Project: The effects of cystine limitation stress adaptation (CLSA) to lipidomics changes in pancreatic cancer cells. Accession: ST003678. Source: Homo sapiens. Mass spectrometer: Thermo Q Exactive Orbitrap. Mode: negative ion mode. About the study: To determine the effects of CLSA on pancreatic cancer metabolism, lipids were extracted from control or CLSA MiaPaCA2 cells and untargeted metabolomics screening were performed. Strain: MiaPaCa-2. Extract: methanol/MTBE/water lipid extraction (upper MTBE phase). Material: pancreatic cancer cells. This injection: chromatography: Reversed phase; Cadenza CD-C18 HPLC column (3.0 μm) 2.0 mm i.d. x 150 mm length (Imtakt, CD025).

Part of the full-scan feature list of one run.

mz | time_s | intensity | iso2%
563.274 | 217 | 6.8e4 | -
526.312 | 217 | 6.5e4 | -
476.279 | 220 | 3.1e5 | -
403.250 | 220 | 1.3e5 | -
271.192 | 220 | 1.2e5 | -
415.161 | 220 | 9.5e4 | -
295.228 | 220 | 8.5e4 | -
174.050 | 220 | 7.6e4 | -
461.166 | 220 | 6.7e4 | -
455.015 | 220 | 6.5e4 | -
501.197 | 220 | 6.3e4 | -
531.207 | 220 | 6.2e4 | -
407.329 | 223 | 4.6e5 | -
269.103 | 223 | 1.2e5 | -
449.167 | 223 | 6.1e4 | -
321.019 | 223 | 5.7e4 | -
630.484 | 225 | 1.3e5 | -
257.213 | 225 | 1.2e5 | -
341.213 | 225 | 7.3e4 | -
517.192 | 225 | 6.7e4 | -
233.067 | 225 | 6.1e4 | -
362.155 | 225 | 5.4e4 | -
201.150 | 225 | 5.3e4 | -
653.304 | 228 | 1.1e5 | -
475.182 | 228 | 9.0e4 | -
357.119 | 228 | 6.2e4 | -
315.182 | 228 | 6.0e4 | -
343.249 | 230 | 1.3e5 | -
327.156 | 230 | 8.1e4 | -
408.253 | 230 | 8.0e4 | -
476.316 | 230 | 5.7e4 | -
347.172 | 233 | 1.7e5 | -
249.978 | 233 | 1.2e5 | -
590.348 | 233 | 8.0e4 | -
415.198 | 233 | 6.1e4 | -
190.015 | 233 | 5.6e4 | -
241.997 | 233 | 5.4e4 | -
470.189 | 233 | 5.1e4 | -
159.976 | 235 | 1.8e5 | -
378.154 | 235 | 1.6e5 | -
189.922 | 235 | 9.3e4 | -
160.936 | 235 | 7.3e4 | -
156.982 | 235 | 7.2e4 | -
194.925 | 235 | 6.5e4 | -
145.925 | 237 | 9.1e4 | -
526.314 | 237 | 8.5e4 | -
349.013 | 237 | 5.0e4 | -
555.267 | 237 | 4.7e4 | -
450.198 | 240 | 7.5e4 | -
577.288 | 240 | 6.3e4 | -
165.057 | 240 | 5.2e4 | -
391.002 | 240 | 5.0e4 | -
281.026 | 240 | 5.0e4 | -
577.251 | 240 | 4.9e4 | -
472.882 | 240 | 4.9e4 | -
255.160 | 240 | 4.7e4 | -
339.200 | 242 | 3.6e5 | -
509.336 | 242 | 9.1e4 | -
166.052 | 242 | 6.1e4 | -
242.177 | 242 | 6.0e4 | -
400.910 | 242 | 5.9e4 | -
222.966 | 242 | 4.9e4 | -
510.321 | 244 | 5.1e5 | -
154.975 | 244 | 4.8e5 | -
502.294 | 244 | 2.0e5 | -
552.330 | 244 | 1.2e5 | -
316.250 | 244 | 6.1e4 | -
424.146 | 244 | 6.0e4 | -
297.135 | 244 | 5.4e4 | -
239.015 | 247 | 5.8e4 | -
390.141 | 247 | 5.3e4 | -
507.208 | 247 | 5.3e4 | -
302.198 | 247 | 5.3e4 | -
457.208 | 247 | 5.2e4 | -
349.114 | 247 | 5.1e4 | -
334.115 | 249 | 1.2e5 | -
401.182 | 249 | 1.0e5 | -
232.945 | 249 | 7.4e4 | -
213.016 | 249 | 6.6e4 | -
450.162 | 249 | 6.5e4 | -
431.229 | 249 | 5.8e4 | -
453.198 | 249 | 5.0e4 | -
408.152 | 251 | 1.6e5 | -
435.279 | 251 | 1.2e5 | -
420.152 | 251 | 9.6e4 | -
255.026 | 251 | 7.7e4 | -
320.099 | 251 | 6.9e4 | -
503.298 | 251 | 6.7e4 | -
443.193 | 251 | 6.2e4 | -
275.077 | 251 | 6.1e4 | -
423.008 | 251 | 5.8e4 | -
487.219 | 251 | 5.5e4 | -
378.919 | 251 | 5.4e4 | -
349.206 | 253 | 2.6e5 | -
473.283 | 253 | 2.4e5 | -
535.352 | 253 | 2.1e5 | -
199.171 | 253 | 1.7e5 | -
436.182 | 253 | 1.3e5 | -
333.221 | 253 | 1.2e5 | -
384.936 | 253 | 1.1e5 | -
